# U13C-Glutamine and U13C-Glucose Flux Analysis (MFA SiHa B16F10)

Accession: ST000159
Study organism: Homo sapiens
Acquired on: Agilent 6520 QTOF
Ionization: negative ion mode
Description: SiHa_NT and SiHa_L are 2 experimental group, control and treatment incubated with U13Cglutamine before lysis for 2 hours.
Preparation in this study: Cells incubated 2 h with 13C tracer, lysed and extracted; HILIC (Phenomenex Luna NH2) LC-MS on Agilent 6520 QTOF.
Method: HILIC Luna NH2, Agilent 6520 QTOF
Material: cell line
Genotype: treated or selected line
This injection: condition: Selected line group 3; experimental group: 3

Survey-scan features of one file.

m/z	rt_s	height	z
361.190	1638	1.3e3	-
235.110	1638	1.2e3	-
483.305	1638	1.1e3	-
313.237	1638	1.1e3	-
325.032	1639	2.1e3	-
494.970	1639	1.3e3	-
318.150	1639	1.3e3	-
517.180	1639	1.2e3	2
350.107	1639	1.2e3	-
633.355	1639	9.9e2	-
516.681	1639	9.8e2	-
273.102	1640	3.1e3	-
461.291	1640	2.5e3	-
434.291	1640	1.5e3	-
489.298	1640	1.3e3	-
465.284	1640	1.3e3	-
502.667	1640	1.2e3	-
504.678	1640	9.7e2	-
349.076	1641	1.9e3	-
502.173	1641	1.4e3	-
673.368	1641	1.2e3	-
380.976	1641	1.1e3	-
391.242	1641	1.0e3	-
297.152	1642	1.4e3	-
318.149	1642	1.4e3	-
239.061	1642	1.2e3	-
327.032	1642	1.1e3	-
390.252	1643	2.0e3	-
404.232	1643	1.5e3	-
434.288	1643	1.5e3	-
430.972	1643	1.2e3	-
517.688	1643	1.0e3	-
515.678	1644	2.7e3	1
516.187	1644	1.6e3	2
435.276	1644	1.1e3	-
659.359	1644	9.8e2	-
241.217	1645	3.3e3	-
279.163	1645	2.4e3	-
418.254	1645	1.2e3	-
152.933	1645	1.1e3	-
457.291	1645	1.1e3	-
420.238	1645	1.0e3	-
447.275	1646	2.9e3	-
517.092	1646	2.6e3	-
493.313	1646	1.1e3	-
490.799	1646	1.0e3	-
261.128	1647	1.4e3	-
235.112	1647	1.4e3	-
347.105	1649	1.7e3	-
281.247	1649	1.3e3	-
463.277	1650	1.5e3	-
217.099	1650	1.1e3	-
233.047	1651	1.3e3	-
291.097	1651	1.2e3	-
423.268	1651	1.0e3	-
293.893	1652	3.1e3	-
347.210	1652	1.3e3	-
325.024	1653	1.4e3	-
749.302	1653	1.2e3	1
318.153	1653	1.1e3	-
462.286	1653	1.0e3	-
334.142	1653	1.0e3	-
749.289	1654	1.4e3	-
196.993	1654	1.3e3	-
445.282	1655	1.0e3	-
519.326	1656	1.1e3	-
521.108	1657	3.0e3	-
196.904	1657	2.0e3	-
489.297	1657	1.2e3	-
475.301	1658	2.0e3	-
412.828	1659	1.4e3	-
546.121	1659	1.2e3	1
176.895	1659	1.1e3	-
168.964	1659	1.0e3	-
325.020	1660	1.3e3	-
603.066	1661	1.5e3	-
272.098	1661	1.1e3	-
247.049	1662	1.2e3	-
491.299	1662	1.0e3	-
332.270	1664	1.3e3	-
364.890	1664	1.1e3	-
272.883	1665	1.9e3	-
522.109	1665	1.3e3	-
150.938	1665	1.2e3	-
481.173	1665	1.1e3	-
195.908	1666	1.3e3	-
285.047	1667	2.1e3	-
275.105	1667	1.7e3	-
176.924	1667	1.4e3	-
380.975	1667	1.0e3	-
195.033	1668	1.6e3	-
235.111	1668	1.2e3	-
120.033	1668	1.1e3	-
544.101	1669	3.7e3	-
546.113	1669	1.2e3	-
223.029	1669	1.1e3	-
311.112	1670	1.8e3	-
196.907	1670	1.4e3	-
643.368	1670	1.1e3	-
545.100	1671	2.4e3	-
279.161	1671	1.0e3	-
61.989	1671	1.0e3	-
427.137	1672	2.7e3	1
311.116	1672	2.0e3	-
705.998	1672	1.6e3	-
463.281	1672	1.2e3	-
293.173	1672	9.8e2	-
468.159	1673	2.8e3	-
539.142	1673	1.8e3	-
480.180	1674	2.1e3	-
517.121	1674	1.3e3	-
268.154	1674	1.2e3	-
196.995	1675	1.2e3	-
120.035	1675	1.1e3	-
210.922	1676	2.6e3	-
275.108	1676	1.6e3	-
637.213	1676	1.4e3	-
272.098	1676	9.9e2	-
880.022	1677	1.3e3	-
155.059	1677	1.2e3	-
287.911	1678	1.0e3	-
311.901	1679	1.6e3	-
372.866	1679	9.9e2	-
192.904	1682	1.8e3	-
436.970	1682	1.4e3	-
194.936	1683	2.9e3	-
330.990	1683	1.2e3	-
481.179	1684	1.4e3	-
463.275	1684	1.1e3	-
275.106	1686	1.9e3	-
433.138	1686	1.4e3	-
272.100	1686	1.1e3	-
517.119	1687	1.6e3	-
489.292	1687	9.8e2	-
312.901	1688	1.6e3	-
293.178	1688	1.1e3	-
205.161	1688	1.1e3	-
186.974	1689	1.6e3	-
430.974	1689	1.0e3	-
293.891	1690	3.0e3	-
176.929	1690	1.2e3	-
517.129	1691	2.0e3	1
448.261	1691	1.1e3	-
279.164	1691	9.7e2	-
817.578	1692	2.4e3	-
291.100	1692	1.1e3	-
515.151	1693	3.1e3	1
1041.040	1693	1.0e3	-
325.023	1694	1.6e3	-
397.865	1694	1.5e3	-
196.905	1695	1.6e3	-
390.309	1695	1.4e3	-
304.171	1695	1.0e3	-
199.170	1696	1.2e3	-
210.921	1697	3.1e3	-
843.593	1697	1.3e3	-
461.287	1698	1.2e3	-
727.543	1698	1.1e3	1
541.160	1698	1.1e3	-
196.907	1699	1.8e3	-
195.033	1699	1.5e3	-
120.038	1699	1.2e3	-
713.188	1699	1.1e3	-
364.889	1700	2.0e3	-
473.289	1700	1.2e3	-
701.524	1701	1.5e3	-
476.839	1701	1.1e3	-
354.854	1702	1.0e3	-
287.912	1703	1.0e3	-
334.144	1704	1.2e3	-
842.589	1705	2.1e3	-
268.153	1705	1.3e3	-
366.885	1705	1.1e3	-
602.240	1706	1.1e3	-
361.189	1706	1.1e3	-
475.839	1707	1.2e3	-
534.808	1708	1.5e3	1
398.863	1708	1.3e3	-
983.001	1709	1.5e3	-
414.870	1709	1.2e3	-
264.008	1710	1.3e3	-
395.870	1710	1.1e3	-
150.936	1711	1.3e3	-
436.970	1712	1.6e3	-
445.227	1712	1.4e3	-
456.831	1712	1.3e3	-
447.264	1713	1.3e3	-
449.285	1713	1.1e3	-
517.093	1714	1.5e3	-
410.245	1714	1.5e3	-
293.175	1714	1.4e3	-
475.841	1714	1.3e3	-
700.525	1715	2.2e3	-
268.154	1715	1.2e3	-
311.904	1715	1.1e3	-
313.253	1715	1.0e3	-
553.194	1717	2.0e3	-
395.866	1717	1.4e3	-
415.249	1718	9.8e2	-
150.934	1719	1.0e3	-
333.268	1720	3.1e3	-
589.169	1720	1.1e3	-
199.170	1720	1.0e3	-
367.243	1721	3.6e3	1
393.289	1721	2.5e3	-
312.987	1721	1.2e3	-
407.261	1722	1.2e3	-
325.024	1723	1.7e3	-
836.532	1724	1.6e3	-
833.518	1724	1.3e3	-
369.241	1725	1.6e3	-
857.519	1725	1.1e3	-
275.107	1726	1.9e3	-
249.026	1726	1.9e3	-
880.016	1726	1.0e3	-
662.224	1727	1.9e3	1
660.200	1727	1.7e3	-
445.227	1727	1.6e3	-
834.550	1727	1.1e3	-
412.827	1728	1.2e3	-
461.288	1728	1.0e3	-
473.287	1728	9.9e2	-
727.545	1730	1.6e3	-
719.217	1730	1.1e3	-
883.533	1731	2.0e3	1
602.236	1731	1.8e3	1
152.930	1731	1.0e3	-
648.458	1734	1.3e3	-
407.265	1734	1.2e3	-
311.901	1734	1.0e3	-
519.101	1735	9.8e2	-
194.926	1736	2.5e3	-
465.146	1736	1.8e3	-
270.885	1736	1.7e3	-
318.148	1738	1.4e3	-
645.448	1738	1.2e3	-
745.522	1739	1.7e3	-
325.028	1739	1.5e3	-
120.039	1739	1.0e3	-
726.542	1740	2.8e3	-
416.266	1740	1.1e3	-
956.974	1741	1.8e3	-
746.514	1741	1.1e3	-
745.529	1742	1.7e3	-
287.911	1742	1.1e3	-
859.539	1743	1.1e3	-
291.097	1743	1.1e3	-
659.199	1744	2.8e3	-
466.124	1744	1.0e3	-
267.146	1745	2.4e3	-
517.091	1745	1.7e3	-
277.122	1745	9.8e2	-
330.290	1746	1.7e3	-
196.903	1746	1.1e3	-
288.909	1747	3.1e3	-
716.529	1747	1.4e3	-
268.152	1747	1.1e3	-
661.200	1747	9.9e2	-
695.463	1747	9.7e2	-
249.031	1748	1.7e3	-
742.538	1748	1.6e3	-
674.475	1748	1.3e3	1
761.520	1748	1.1e3	1
193.055	1749	1.9e3	-
253.019	1749	1.7e3	-
773.532	1749	1.4e3	-
671.463	1749	1.4e3	-
771.528	1749	1.1e3	1
279.162	1749	1.1e3	-
835.544	1751	1.6e3	-
834.550	1751	1.2e3	-
196.906	1751	1.1e3	-
819.571	1751	9.7e2	-
760.513	1752	2.0e3	-
325.025	1752	1.7e3	-
364.888	1752	1.6e3	-
838.545	1753	1.1e3	1
177.041	1754	2.1e3	-
211.080	1754	2.1e3	-
786.529	1754	1.2e3	-
285.047	1755	1.6e3	-
866.566	1756	1.3e3	1
806.595	1756	1.3e3	-
150.937	1756	1.2e3	-
673.250	1756	1.2e3	-
440.114	1756	1.1e3	-
834.565	1756	1.0e3	-
886.552	1758	3.3e3	-
289.057	1758	2.2e3	-
414.872	1758	1.1e3	-
326.031	1758	1.0e3	-
370.868	1759	2.0e3	-
888.561	1759	1.4e3	-
338.896	1759	1.2e3	-
312.982	1759	1.0e3	-
177.038	1760	1.4e3	-
337.900	1760	1.3e3	-
361.187	1760	1.0e3	-
887.562	1762	2.2e3	-
194.904	1762	1.9e3	-
790.554	1762	1.0e3	-
285.098	1764	3.3e3	-
177.042	1764	1.4e3	-
291.100	1764	1.3e3	-
836.543	1765	1.1e3	-
249.030	1767	1.5e3	-
774.537	1768	3.0e3	-
141.016	1768	1.1e3	-
330.989	1768	1.0e3	-
289.062	1771	1.9e3	-
748.524	1771	1.7e3	1
270.883	1771	1.5e3	-
747.521	1774	3.3e3	-
775.540	1774	1.4e3	-
275.106	1775	2.2e3	-
794.565	1779	1.2e3	-
254.907	1779	1.1e3	-
832.606	1779	1.1e3	-
721.482	1779	1.0e3	-
714.541	1781	2.5e3	-
436.970	1781	1.2e3	-
137.936	1781	9.8e2	-
330.291	1783	2.3e3	-
753.560	1783	1.9e3	-
247.042	1785	2.7e3	-
715.542	1785	1.3e3	-
150.938	1787	1.0e3	-
138.937	1788	1.2e3	-
195.033	1789	1.1e3	-
819.590	1792	1.1e3	-
997.013	1793	1.2e3	-
752.559	1794	2.9e3	-
318.148	1794	1.2e3	-
407.157	1794	9.9e2	-
863.564	1795	2.0e3	-
177.040	1797	1.9e3	-
821.580	1798	1.5e3	-
338.896	1798	1.1e3	-
289.059	1802	2.4e3	-
241.218	1802	1.1e3	-
194.937	1803	2.3e3	-
818.587	1804	2.0e3	-
275.107	1804	1.9e3	-
465.150	1804	1.8e3	-
327.023	1804	1.1e3	-
312.986	1804	1.0e3	-
788.543	1805	2.8e3	1
790.554	1807	1.4e3	1
794.310	1808	2.5e3	1
138.939	1809	1.1e3	-
793.308	1811	3.6e3	-
439.116	1811	1.5e3	-
267.145	1811	1.3e3	-
134.973	1812	1.0e3	-
291.101	1812	9.9e2	-
249.026	1814	1.9e3	-
287.911	1814	1.2e3	-
208.071	1817	2.4e3	-
870.621	1817	1.5e3	-
209.067	1817	1.2e3	-
194.933	1823	1.9e3	-
409.236	1824	9.8e2	1
996.496	1825	1.5e3	-
210.925	1827	3.4e3	-
318.148	1827	1.1e3	-
326.030	1828	2.5e3	-
435.081	1828	1.7e3	-
329.094	1828	1.4e3	-
845.608	1829	1.4e3	-
304.058	1829	1.1e3	-
775.548	1830	1.3e3	1
194.905	1831	1.3e3	-
143.107	1831	1.2e3	-
714.535	1831	1.1e3	-
233.046	1832	2.0e3	-
214.913	1832	1.1e3	-
270.883	1833	1.8e3	-
919.522	1833	1.6e3	-
822.585	1833	1.5e3	1
463.321	1833	1.1e3	-
327.023	1833	1.0e3	-
174.059	1834	1.5e3	-
997.500	1834	1.0e3	-
150.936	1836	1.0e3	-
844.605	1837	2.3e3	-
120.037	1837	1.6e3	-
439.112	1838	1.2e3	-
792.550	1838	1.0e3	-
272.100	1840	1.1e3	-
194.935	1845	2.2e3	-
270.880	1845	1.7e3	-
289.062	1847	2.1e3	-
771.572	1847	2.0e3	-
790.545	1848	1.0e3	-
561.319	1848	9.7e2	-
249.028	1849	2.4e3	-
270.884	1849	1.4e3	-
918.520	1851	2.5e3	-
770.569	1853	3.5e3	-
872.640	1853	9.7e2	-
